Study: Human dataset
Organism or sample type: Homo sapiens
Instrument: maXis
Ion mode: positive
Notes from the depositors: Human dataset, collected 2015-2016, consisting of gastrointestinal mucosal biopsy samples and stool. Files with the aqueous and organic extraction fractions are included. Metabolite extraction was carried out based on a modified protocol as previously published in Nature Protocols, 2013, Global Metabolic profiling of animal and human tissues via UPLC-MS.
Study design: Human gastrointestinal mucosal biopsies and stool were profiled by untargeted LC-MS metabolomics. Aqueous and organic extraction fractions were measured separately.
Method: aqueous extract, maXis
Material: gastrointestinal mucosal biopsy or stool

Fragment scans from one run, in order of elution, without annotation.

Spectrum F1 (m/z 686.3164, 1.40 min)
147.1119   1220; 152.0548   2566; 226.1446   1283; 232.1210   1080; 244.1610   2910; 261.1219   2210; 301.1823   2173; 348.0627   1092; 398.2372   9999; 399.2394   3215; 400.2452   1055; 584.0501   991; 622.0231   2440; 686.3134   3393

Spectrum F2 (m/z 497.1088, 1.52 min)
112.0488   1701; 135.0304   1955; 136.0599   3767; 152.0553   9999; 153.0565   1686; 171.0421   1177; 199.9879   1208; 231.0532   1177; 261.0216   1670; 264.1083   1144; 304.1274   1144; 334.1252   1828; 384.0565   1177; 386.0092   2209

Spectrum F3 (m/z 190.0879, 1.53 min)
101.0408   985; 103.0488   853; 110.0573   1074; 117.0554   2059; 117.9669   1030; 118.0646   1294; 119.0512   882; 126.9672   985; 127.0479   868; 139.9804   2514; 145.9194   853; 146.0589   9999; 148.0184   897; 167.9701   1279

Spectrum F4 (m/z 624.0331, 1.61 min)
393.9676   326; 455.9863   245; 475.9926   309; 477.9869   541; 540.0045   1119; 558.0148   442; 622.0287   9999; 624.0323   286

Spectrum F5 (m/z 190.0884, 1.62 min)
98.9536   820; 103.0468   779; 113.0597   1161; 116.0452   833; 117.0566   1311; 118.0631   1188; 127.9165   861; 139.0107   901; 140.9841   806; 145.0610   1011; 146.0592   9999; 162.0513   792; 165.9845   847; 175.9014   792

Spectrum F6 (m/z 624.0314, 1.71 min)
331.9515   212; 393.9693   254; 415.9707   213; 455.9861   254; 475.9909   269; 477.9880   683; 540.0040   1496; 558.0152   458; 622.0291   9999; 624.0322   233

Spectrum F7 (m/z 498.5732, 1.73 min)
110.0678   1722; 112.0479   1883; 120.9172   1007; 129.1023   1095; 135.0257   1036; 136.0612   4013; 152.0553   9999; 153.0514   1328; 162.0656   1592; 175.1192   1124; 288.0404   1518; 306.0437   1387; 383.7529   1095; 386.0109   1036

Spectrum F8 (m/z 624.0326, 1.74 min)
331.9518   227; 393.9689   316; 455.9868   211; 475.9909   292; 477.9877   549; 540.0043   1373; 558.0145   380; 622.0290   9999; 624.0333   301

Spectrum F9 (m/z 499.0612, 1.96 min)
112.0511   1510; 129.0967   1001; 136.0605   1422; 152.0539   9999; 166.8615   944; 208.0697   1117; 251.1363   958; 261.0264   1059; 265.0234   929; 282.9738   1030; 288.0347   958; 386.0102   1001; 415.5055   1117; 420.8061   1059

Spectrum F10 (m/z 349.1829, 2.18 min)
62.9663   917; 110.0713   1940; 113.0829   1067; 120.0806   1278; 129.1017   1413; 144.0858   962; 145.0945   1083; 152.0517   962; 163.0193   1022; 195.0735   1008; 211.0467   947; 223.0826   1128; 295.8609   1188; 349.1813   9999

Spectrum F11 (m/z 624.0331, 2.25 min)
393.9688   353; 413.9750   237; 415.9694   255; 455.9852   392; 475.9908   312; 477.9885   597; 540.0043   1339; 541.0058   226; 558.0141   426; 622.0284   9999; 624.0319   305

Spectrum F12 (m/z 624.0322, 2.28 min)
393.9681   332; 413.9725   203; 455.9854   234; 475.9901   327; 477.9876   429; 540.0044   1154; 541.0074   203; 558.0140   406; 622.0288   9999; 624.0329   283

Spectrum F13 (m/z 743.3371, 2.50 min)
110.0698   1297; 129.0995   1693; 136.0598   1582; 152.0563   1329; 174.0571   2073; 226.1517   1297; 301.1830   2641; 310.8654   1645; 358.2076   2658; 380.2236   1234; 455.2589   9999; 456.2575   1250; 676.1461   1218; 743.3410   4099

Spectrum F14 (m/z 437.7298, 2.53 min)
110.0702   5439; 126.0525   3608; 129.1017   4411; 130.0892   3032; 136.0598   3935; 147.1123   4084; 157.0565   2907; 167.0794   2807; 171.0738   3283; 185.0928   5912; 211.1189   4035; 219.1307   2932; 244.1635   9999; 264.1697   3108

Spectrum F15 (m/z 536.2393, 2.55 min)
110.0704   9999; 112.0487   2079; 127.0832   2210; 152.0533   2639; 155.0791   3911; 156.0750   5610; 167.0905   2458; 195.0873   3564; 207.1204   3679; 213.0961   2243; 235.1175   3252; 270.1442   2195; 292.1341   2507; 407.2028   4157

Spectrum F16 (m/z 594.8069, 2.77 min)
104.0515   1626; 110.0700   9999; 116.0666   1677; 127.0823   3095; 129.1033   2890; 155.0813   2207; 156.0764   2761; 167.0915   2451; 187.1406   2593; 195.0857   1767; 195.1119   2077; 226.1543   1987; 349.1621   1987; 389.1840   2052

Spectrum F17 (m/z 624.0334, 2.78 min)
331.9509   208; 393.9684   283; 415.9708   227; 455.9862   253; 475.9908   268; 477.9877   468; 540.0052   1233; 558.0140   503; 622.0292   9999; 624.0315   263

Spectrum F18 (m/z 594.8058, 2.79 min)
110.0707   9999; 111.0726   1902; 115.0830   2049; 129.1013   1766; 146.0626   2135; 155.0833   2429; 156.0779   3730; 165.0613   1509; 195.0861   2331; 195.1087   2331; 224.1156   1975; 235.1132   1999; 321.1606   1448; 519.2867   1484

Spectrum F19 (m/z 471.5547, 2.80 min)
110.0703   2663; 115.0885   1394; 129.1005   9999; 130.0499   1432; 157.0937   1382; 184.1085   1432; 185.0945   1783; 195.0804   1369; 195.1117   1847; 203.1029   1507; 254.1571   2312; 255.1501   1382; 258.1087   1771; 387.1956   2412

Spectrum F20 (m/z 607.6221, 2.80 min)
110.0696   9999; 127.0846   2356; 129.1019   2932; 155.0777   3479; 156.0734   5976; 162.1010   2448; 167.0910   3213; 195.0860   3759; 207.1153   2761; 223.0787   2418; 224.1002   2356; 235.1160   2121; 252.1318   2917; 407.2054   2448

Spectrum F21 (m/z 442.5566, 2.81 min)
110.0697   9999; 120.0792   2416; 129.0634   1472; 129.0998   3471; 136.0609   1432; 147.1099   1675; 195.0861   1634; 197.1285   1736; 200.1007   1695; 213.0879   1360; 225.0943   1705; 257.1378   1533; 258.1451   2152; 353.1563   1411

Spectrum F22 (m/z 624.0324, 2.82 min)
393.9696   317; 413.9765   245; 455.9861   311; 475.9922   300; 477.9877   439; 540.0048   1257; 558.0158   432; 622.0289   9999; 624.0331   281

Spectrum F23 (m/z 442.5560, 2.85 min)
110.0699   9999; 120.0790   2971; 129.1007   4465; 130.0846   2081; 136.0743   2971; 147.1098   2489; 155.0828   1749; 159.0881   2262; 201.1222   2353; 225.0897   1870; 226.1149   2126; 257.1375   4223; 338.1570   1794; 397.6712   1839

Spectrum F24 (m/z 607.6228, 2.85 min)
110.0697   9999; 129.1012   6576; 147.0753   3005; 155.0781   5190; 171.0751   3352; 189.0817   3059; 216.0970   3899; 217.0810   3115; 230.1123   4079; 239.1493   2951; 240.1339   4279; 241.0766   3642; 349.1576   3625; 569.2986   2968

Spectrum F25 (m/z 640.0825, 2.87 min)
110.0700   9154; 127.0854   2012; 129.1011   9999; 140.0699   1656; 156.0739   1804; 183.1465   3864; 185.0867   2220; 200.1051   1730; 201.0875   1816; 222.1305   1681; 240.1293   1669; 266.1479   1914; 314.1862   1914; 368.1918   1693

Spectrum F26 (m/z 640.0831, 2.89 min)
110.0710   5751; 129.1007   9999; 155.0783   2778; 156.0756   2610; 183.1476   2961; 187.1430   2416; 195.0854   3596; 195.1101   3791; 201.0864   2700; 211.1428   2700; 240.1338   2169; 429.1975   1935; 442.2303   2610; 480.2335   1922

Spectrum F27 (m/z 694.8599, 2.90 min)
104.0515   1876; 110.0707   9999; 155.0796   3291; 156.0764   4038; 167.1157   1908; 173.0908   2988; 190.0723   1828; 195.0866   2162; 196.1026   2035; 198.1262   1797; 240.1329   2512; 275.1162   1828; 369.6885   3830; 412.1574   1844

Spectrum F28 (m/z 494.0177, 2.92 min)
102.0545   2036; 120.0788   2866; 129.1003   9999; 130.0848   3549; 130.1040   4445; 136.0679   4170; 152.0513   2719; 167.0917   2932; 185.0909   1938; 186.1216   2394; 201.1205   2639; 240.1319   2524; 251.1495   2019; 267.1046   1970

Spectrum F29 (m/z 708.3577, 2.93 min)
110.0708   9999; 129.1020   2141; 146.0613   2202; 155.0795   3320; 156.0753   3066; 162.0989   3344; 167.0894   1849; 178.0542   1970; 185.0928   2859; 195.0861   1861; 235.1152   2846; 252.1335   2541; 321.1633   2688; 361.1947   2420

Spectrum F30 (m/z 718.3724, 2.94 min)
104.0521   2771; 110.0704   9999; 127.0853   1969; 146.0600   1953; 155.0817   2646; 156.0757   2993; 174.0597   2788; 195.0860   2220; 201.1177   1983; 207.1216   2015; 213.0861   1874; 321.1547   1826; 361.1578   1826; 458.2166   1889
